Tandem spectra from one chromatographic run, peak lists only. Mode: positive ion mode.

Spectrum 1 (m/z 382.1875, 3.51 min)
strong (>30%): 382.1920
medium (5-30%): 331.2180 347.1747 379.6826

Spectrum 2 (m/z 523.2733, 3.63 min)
strong (>30%): 520.2606 523.2725
medium (5-30%): 89.0607 111.0466 133.0854 349.1848 520.7681 521.2686
weak (<5%): 217.1035 251.0817 437.2368 498.2592 521.7709

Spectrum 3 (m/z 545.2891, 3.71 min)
strong (>30%): 542.2787 545.2858
medium (5-30%): 87.0461 89.0584 111.0461 133.0854 155.0716 177.1138 195.1231 233.0754 287.1553 337.1039 393.2093 542.7803 543.2866
weak (<5%): 137.0601 199.0945 243.1273 285.0634 375.2033 505.2804 543.7778

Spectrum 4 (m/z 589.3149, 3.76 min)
strong (>30%): 586.3038 589.3119
medium (5-30%): 133.0859 586.8055 587.3098
weak (<5%): 89.0610 155.0689 173.0803 177.1134 195.1250 217.1069 243.1244 261.1314 287.1511 305.1593 349.1830 393.2129 437.2354 481.2659 564.2853 564.7909 587.8058

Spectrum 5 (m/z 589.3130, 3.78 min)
strong (>30%): 586.3047 589.3105
medium (5-30%): 89.0608 133.0843 393.2115 586.8076 587.3041
weak (<5%): 111.0441 173.0819 177.1122 178.1163 217.1028 261.1292 305.1577 349.1813 437.2396 481.2578 482.2733 525.2885 564.2874 565.2898 587.8079

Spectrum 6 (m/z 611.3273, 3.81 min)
strong (>30%): 608.3170 611.3261
medium (5-30%): 133.0853 393.2100 608.8185 609.3207
weak (<5%): 87.0459 89.0600 137.0588 177.1134 217.1059 261.1324 305.1584 349.1820 394.2124 419.2276 437.2340 481.2642 482.2686 525.2908 586.3088 609.8170

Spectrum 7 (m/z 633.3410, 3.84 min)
strong (>30%): 630.3293 633.3378
medium (5-30%): 89.0601 133.0849 630.8289 631.3304
weak (<5%): 155.0710 177.1115 217.1064 243.1212 261.1306 287.1512 305.1573 331.1746 349.1842 393.2096 437.2358 481.2615 525.2899 608.3166 608.8173 631.8329

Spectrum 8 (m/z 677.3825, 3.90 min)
strong (>30%): 674.3556 674.8593
medium (5-30%): 89.0603 133.0870 155.0693 177.1129 261.1317 305.1581 349.1843 393.2133 437.2361 438.2456 481.2664 482.2626 525.2886 675.3584 675.8678
weak (<5%): 239.1479 287.1432 331.1759 569.3087 652.8461

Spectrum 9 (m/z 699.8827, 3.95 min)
strong (>30%): 696.3697 699.8765
medium (5-30%): 89.0594 133.0867 177.1134 349.1818 393.2093 437.2368 481.2633 525.2889 696.8721 697.3748
weak (<5%): 155.0713 243.1215 261.1306 287.1485 305.1581 482.2627 569.3176 644.0219 697.8730 698.3451

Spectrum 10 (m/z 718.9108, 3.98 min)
strong (>30%): 89.0602 133.0854 177.1128 481.2628
medium (5-30%): 87.0452 137.0591 221.1373 239.1499 243.1217 283.1776 287.1478 305.1599 331.1761 349.1825 375.2077 393.2077 419.2235 437.2377 438.2379 525.2861 569.3167 635.3264

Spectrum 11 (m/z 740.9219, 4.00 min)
strong (>30%): 89.0606 133.0867 177.1095 393.2106
medium (5-30%): 90.0642 111.0455 113.0584 131.0693 137.0576 221.1398 243.1237 261.1313 283.1718 287.1393 305.1570 331.1751 349.1837 375.2002 437.2356 481.2608 525.2871 569.3054

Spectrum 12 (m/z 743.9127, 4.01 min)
strong (>30%): 743.9055
medium (5-30%): 89.0595 133.0856 177.1139 217.1074 349.1896 393.2056 437.2344 481.2591 525.2899 740.3914 740.8924 741.4002 741.9040
weak (<5%): 87.0450 199.0952 261.1330 287.1541 305.1580 569.3044 570.3134 742.4069

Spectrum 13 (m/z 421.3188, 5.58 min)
strong (>30%): 376.2610
medium (5-30%): 283.2258 292.2036 293.1848 302.1849 377.2633 394.2680
weak (<5%): 191.1797 209.1260 218.1309 252.2433 378.2667 395.2700

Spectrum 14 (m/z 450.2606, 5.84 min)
strong (>30%): 285.2431 405.2006
medium (5-30%): 120.9660 195.0018 309.2454 325.2394 387.1950 406.2031 448.2434
weak (<5%): 278.2397 310.2421 388.1964

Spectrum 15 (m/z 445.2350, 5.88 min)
strong (>30%): 285.2436 405.2030 421.1675
medium (5-30%): 120.9652 154.9416 172.9533 190.9649 195.0040 210.9676 228.9781 270.9287 286.2467 308.9443 325.2395 326.9536 364.9702 387.1940 403.1540 406.2051 422.1658 439.1784 440.1779

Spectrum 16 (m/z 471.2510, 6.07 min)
strong (>30%): 311.2603 431.2185 447.1815
medium (5-30%): 195.0049 228.9788 308.9457 311.2286 312.2601 413.2093 429.1699 432.2192 448.1866 465.1962
weak (<5%): 120.9660 136.9342 192.9572 210.9664 246.9893 329.1971 351.2494 391.1516 449.1911

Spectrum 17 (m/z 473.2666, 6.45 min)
strong (>30%): 313.2744 433.2324
medium (5-30%): 195.0017 228.9784 270.9299 308.9451 314.2765 326.9554 353.2695 364.9718 411.1795 415.2217 434.2357 449.1978 450.2033 467.2083 468.2052
weak (<5%): 172.9527 190.9639 210.9659 246.9880 290.9358

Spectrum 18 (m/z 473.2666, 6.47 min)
strong (>30%): 313.2737 433.2332 449.1978
medium (5-30%): 120.9667 154.9421 172.9521 190.9625 195.0024 210.9689 228.9776 246.9883 270.9317 290.9373 308.9470 326.9545 364.9720 382.9840 415.2224 434.2370 450.2000 467.2082 468.2142

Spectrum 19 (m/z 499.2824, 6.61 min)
strong (>30%): 339.2894 459.2483 475.2133
medium (5-30%): 228.9781 308.9441 379.2823 441.2367 457.2015 460.2522 476.2168 493.2185
weak (<5%): 120.9659 136.9320 172.9517 195.0043 210.9659 246.9854 339.2209 340.2931 364.9751 477.2173 479.2093

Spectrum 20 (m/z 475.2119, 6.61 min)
strong (>30%): 339.2899
medium (5-30%): 308.2956 475.2151
weak (<5%): 95.0855 97.1001 98.9848 109.1008 121.1021 135.1169 155.0110 173.0216 190.9640 228.9797 265.2531 339.2242

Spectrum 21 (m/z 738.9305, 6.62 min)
strong (>30%): 339.2905 475.2130 480.3081
medium (5-30%): 308.2911 340.2946 419.2538 457.1989 462.2992 463.3035 476.2169 481.3108 580.2143 611.2063 629.2152
weak (<5%): 216.0595 459.2458 493.2228 502.2852 518.2570 555.1805 598.2256 612.2034

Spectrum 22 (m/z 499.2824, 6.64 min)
strong (>30%): 339.2910 459.2486 475.2138
medium (5-30%): 195.0035 228.9800 308.9473 339.2200 340.2925 419.1907 441.2388 457.2008 460.2523 476.2148 477.2144 493.2235
weak (<5%): 120.9673 154.9436 172.9520 190.9604 246.9889 364.9721 379.2812

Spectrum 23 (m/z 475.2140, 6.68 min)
strong (>30%): 339.2894
medium (5-30%): 135.1139 308.2966 475.2138
weak (<5%): 97.1058 121.1009 123.1177 154.9466 155.0093 165.1683 172.9511 173.0214 190.9640 192.9493 228.9774 265.2507 339.2162

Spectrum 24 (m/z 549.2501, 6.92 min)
strong (>30%): 475.2133 476.2147
medium (5-30%): 210.9689 228.9789 246.9945 339.2288 357.2272 457.2029 458.2007 477.2246 493.2281 549.2458
weak (<5%): 154.9415 190.9625 419.1933 466.7042

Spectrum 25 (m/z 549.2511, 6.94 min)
strong (>30%): 475.2112
medium (5-30%): 154.9409 210.9660 228.9757 246.9886 339.2216 343.0916 419.1873 457.2110 458.2058 476.2156 493.2264 549.2469
weak (<5%): 136.9316 172.9532 190.9656 457.7108 466.2091 494.2307

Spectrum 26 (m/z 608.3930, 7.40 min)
strong (>30%): 467.3740
medium (5-30%): 109.1022 155.1098 173.1183 468.3781
weak (<5%): 198.1482 229.1452 239.2371 278.1128 283.2584 313.2776 469.3881 590.3882

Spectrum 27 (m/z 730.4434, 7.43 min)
strong (>30%): 283.2627 730.4409
medium (5-30%): 89.0620 133.0864 284.2595 727.4214 727.9344

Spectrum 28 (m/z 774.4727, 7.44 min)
strong (>30%): 283.2657 774.4648
medium (5-30%): 133.0864 284.2684 305.1587 771.4630 771.9572 772.4610

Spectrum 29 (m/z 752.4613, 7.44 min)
strong (>30%): 283.2639 752.4515
medium (5-30%): 133.0864 177.1150 284.2703 727.4116 749.4422 749.9492 750.4477

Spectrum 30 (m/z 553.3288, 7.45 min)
strong (>30%): 553.3242
medium (5-30%): 255.2328 551.3140
weak (<5%): 550.8171

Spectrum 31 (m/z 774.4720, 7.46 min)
strong (>30%): 283.2648 774.4647
medium (5-30%): 133.0847 177.1152 284.2683 771.4569 771.9562
weak (<5%): 89.0593 285.2688 525.2890

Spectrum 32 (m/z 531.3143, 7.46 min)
strong (>30%): 255.2309 531.3147
medium (5-30%): 528.3092

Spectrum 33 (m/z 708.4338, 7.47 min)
strong (>30%): 283.2648 708.4271
medium (5-30%): 133.0863 284.2622 705.4156 705.9207 706.4152
weak (<5%): 89.0589 173.0827 285.2701 437.2353

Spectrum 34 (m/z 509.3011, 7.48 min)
strong (>30%): 255.2331 509.2991
medium (5-30%): 256.2363 506.2885

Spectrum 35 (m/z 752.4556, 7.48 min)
strong (>30%): 283.2652 752.4518
medium (5-30%): 133.0845 177.1126 284.2673 749.4434 749.9409 750.4501
weak (<5%): 89.0562 285.2559 305.1636 331.1720 437.2321 481.2554 750.9279

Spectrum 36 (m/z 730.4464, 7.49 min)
strong (>30%): 283.2634 730.4382
medium (5-30%): 133.0871 177.1122 284.2667 727.4324 727.9352 728.4368
weak (<5%): 89.0599 111.0412 131.0721 178.1190 239.2438 309.2746 481.2603 525.2888

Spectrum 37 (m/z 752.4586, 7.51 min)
strong (>30%): 283.2628 752.4542
medium (5-30%): 133.0856 284.2670 749.4420 749.9440 750.4487
weak (<5%): 87.0432 89.0591 177.1127 255.2305 310.2823 331.1833 349.1837 393.2135 437.2287 481.2645 619.3056 686.4158 727.9420 750.5226 750.9426

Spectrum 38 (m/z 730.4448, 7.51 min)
strong (>30%): 283.2628 730.4396
medium (5-30%): 133.0870 177.1105 284.2669 727.4310 727.9354 728.4363
weak (<5%): 89.0612 113.0599 134.0912 261.1320 309.2777 331.1725 350.2082 437.2382 481.2591 705.4114 708.7523 728.9384

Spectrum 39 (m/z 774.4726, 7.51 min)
strong (>30%): 283.2630 774.4644
medium (5-30%): 133.0856 284.2676 771.4558 771.9588
weak (<5%): 89.0618 121.0646 134.0901 155.0675 177.1138 199.0951 287.1552 305.1547 349.1791 463.2553 481.2649 569.3087 641.3304 749.4387 772.4606 772.9594

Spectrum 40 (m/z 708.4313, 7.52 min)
strong (>30%): 283.2631 708.4252
medium (5-30%): 133.0864 284.2679 705.4167 705.9160 706.4275
weak (<5%): 89.0599 144.0774 177.1120 239.2393 243.1217 287.1516 309.2847 311.2917 349.1838 437.2286 481.2627

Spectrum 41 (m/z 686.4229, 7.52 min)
strong (>30%): 283.2646 686.4138
medium (5-30%): 89.0617 133.0862 284.2702 309.2843 683.4014 683.9056 684.4112
weak (<5%): 175.0973 177.1164 239.2370 283.1846 285.2671 331.1805 569.3148 609.3102 665.3976 684.9033

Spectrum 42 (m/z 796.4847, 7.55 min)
strong (>30%): 283.2634 796.4796
medium (5-30%): 133.0858 177.1136 255.2342 284.2640 793.4685 793.9738 794.4730
weak (<5%): 155.0690 221.1403 311.2942 419.2337 437.2358 481.2587 708.4278 709.4330 730.9562 752.4584 771.4545 774.4587 794.9752

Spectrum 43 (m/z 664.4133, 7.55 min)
strong (>30%): 283.2627 661.8922
medium (5-30%): 89.0592 133.0870 177.1089 239.2403 243.1185 255.2347 283.1813 284.2664 287.1488 309.2768 437.2347 622.0165 661.3932 662.4033 662.7311 662.8981
weak (<5%): 155.0743 217.1053 305.1646

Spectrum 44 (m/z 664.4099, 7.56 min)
strong (>30%): 283.2636
medium (5-30%): 89.0604 133.0867 243.1225 284.2649 309.2765 310.2791 331.1763 393.2020 639.8794 661.3934 661.8933 662.7222
weak (<5%): 165.0947 205.1015 239.1464 255.2365 283.1816 525.2966 643.3358 662.3980 662.9048

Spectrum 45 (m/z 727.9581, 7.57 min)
strong (>30%): 283.2636
medium (5-30%): 133.0863 177.1125 284.2654
weak (<5%): 87.0424 89.0597 155.0705 221.2258 239.2392 243.1250 255.2291 305.1574 309.2882 331.1760 375.1983 393.2004 437.2367 481.2676 705.4148

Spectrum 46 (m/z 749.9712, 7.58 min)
strong (>30%): 283.2628
medium (5-30%): 133.0852 177.1130 284.2680 309.2826
weak (<5%): 89.0620 109.0996 217.1057 221.1364 243.1266 255.2336 283.1700 283.2045 287.1511 305.1536 311.2943 331.1715 375.1960 393.2139 419.2323 437.2448 481.2596

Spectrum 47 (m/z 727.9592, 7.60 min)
strong (>30%): 283.2644
medium (5-30%): 89.0591 133.0843 177.1111 284.2672
weak (<5%): 113.0619 155.0694 239.2383 255.2337 285.2699 305.1550 309.2818 375.2005 419.2294 437.2344 463.2550 525.2966 705.4219 708.7512

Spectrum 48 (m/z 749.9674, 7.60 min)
strong (>30%): 283.2634
medium (5-30%): 133.0865 177.1119 284.2665
weak (<5%): 89.0609 95.0484 111.0386 239.2383 261.1344 283.1834 285.2687 305.1598 309.2796 311.2985 331.1726 375.2025 437.2392 481.2590 553.2569 597.2872 686.4133 687.4208

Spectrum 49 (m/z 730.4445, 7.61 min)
strong (>30%): 283.2637 730.4385
medium (5-30%): 89.0609 133.0860 255.2301 284.2656 727.4335 727.9293 728.4325
weak (<5%): 155.0726 177.1135 217.1081 285.2713 287.1443 309.2786 419.2320 437.2413 597.2896 664.9097 686.9070 705.4274 728.9422

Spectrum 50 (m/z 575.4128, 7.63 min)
strong (>30%): 575.4126
medium (5-30%): 283.2661
weak (<5%): 89.0595 133.0856 284.2684 309.2789 310.2781 401.8234 573.3252 573.8433

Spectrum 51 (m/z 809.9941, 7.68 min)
strong (>30%): 309.2793 809.9861
medium (5-30%): 89.0611 133.0848 177.1124 310.2813 311.2956 806.4794 806.9783 807.4833
weak (<5%): 131.0718 134.0941 265.2535 312.3012 349.1804 375.1899 419.2222 438.2226 525.2798 663.3281 752.4592 807.9819

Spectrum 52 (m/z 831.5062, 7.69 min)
strong (>30%): 309.2790 831.4987
medium (5-30%): 133.0846 310.2820 311.2957 828.4838 828.9954 829.9965
weak (<5%): 89.0611 131.0706 134.0846 155.0708 177.1101 219.1264 243.1209 305.1584 309.2306 419.2281 437.2387 481.2632 525.2973 829.4832

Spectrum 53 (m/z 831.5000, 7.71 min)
strong (>30%): 309.2790 831.4996
medium (5-30%): 133.0866 310.2864 828.4902 828.9985 829.4949
weak (<5%): 239.1570 311.3040 481.2622 619.8076 809.9927

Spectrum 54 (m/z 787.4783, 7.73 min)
strong (>30%): 309.2802 787.4730
medium (5-30%): 89.0593 133.0851 310.2849 311.2896 784.4654 784.9580 785.4645
weak (<5%): 134.0869 177.1126 265.2567 641.3461 785.9717

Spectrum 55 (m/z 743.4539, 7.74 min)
strong (>30%): 309.2787 743.4459
medium (5-30%): 87.0436 133.0856 177.1104 310.2830 311.2928 603.5336 740.4374 740.9387 741.4428
weak (<5%): 89.0605 239.1496 283.2611 740.4960 741.9255

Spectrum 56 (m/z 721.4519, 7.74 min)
strong (>30%): 309.2809 577.5222 578.5244
medium (5-30%): 133.0867 135.1180 177.1125 265.2574 282.2782 283.2601 310.2865 311.2943 579.5306 580.5249 686.3922 718.4308 718.9288 719.4255

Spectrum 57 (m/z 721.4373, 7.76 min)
strong (>30%): 309.2787 577.5208 578.5207 721.4332
medium (5-30%): 133.0867 247.2369 265.2555 310.2816 311.2950 579.5189 718.4250 718.9257 719.4278 719.9293
weak (<5%): 287.1471

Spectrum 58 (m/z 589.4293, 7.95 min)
strong (>30%): 589.4293
medium (5-30%): 283.2651
weak (<5%): 311.2960

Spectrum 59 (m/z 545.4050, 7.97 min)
strong (>30%): 545.4056
weak (<5%): 283.2652

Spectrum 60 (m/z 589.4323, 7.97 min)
strong (>30%): 589.4313
weak (<5%): 283.2625 311.2983

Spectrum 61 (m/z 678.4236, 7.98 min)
strong (>30%): 678.4190
medium (5-30%): 283.2653 311.2970 312.2998
weak (<5%): 352.1487

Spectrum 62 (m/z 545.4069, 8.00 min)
strong (>30%): 545.4075
medium (5-30%): 283.2661

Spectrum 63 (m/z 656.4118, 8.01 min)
strong (>30%): 311.2968 656.4055
medium (5-30%): 89.0590 111.0458 133.0879 155.0757 283.2671 653.4171
weak (<5%): 177.1158 312.3035

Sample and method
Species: Leptospira
Acquired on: maXis
Method: C18 LC-MS/MS positive mode, maXis
Strain: Paris
Medium: medium with vitamin B12
Project: Leptospira-media-test
Tags: Leptospira media
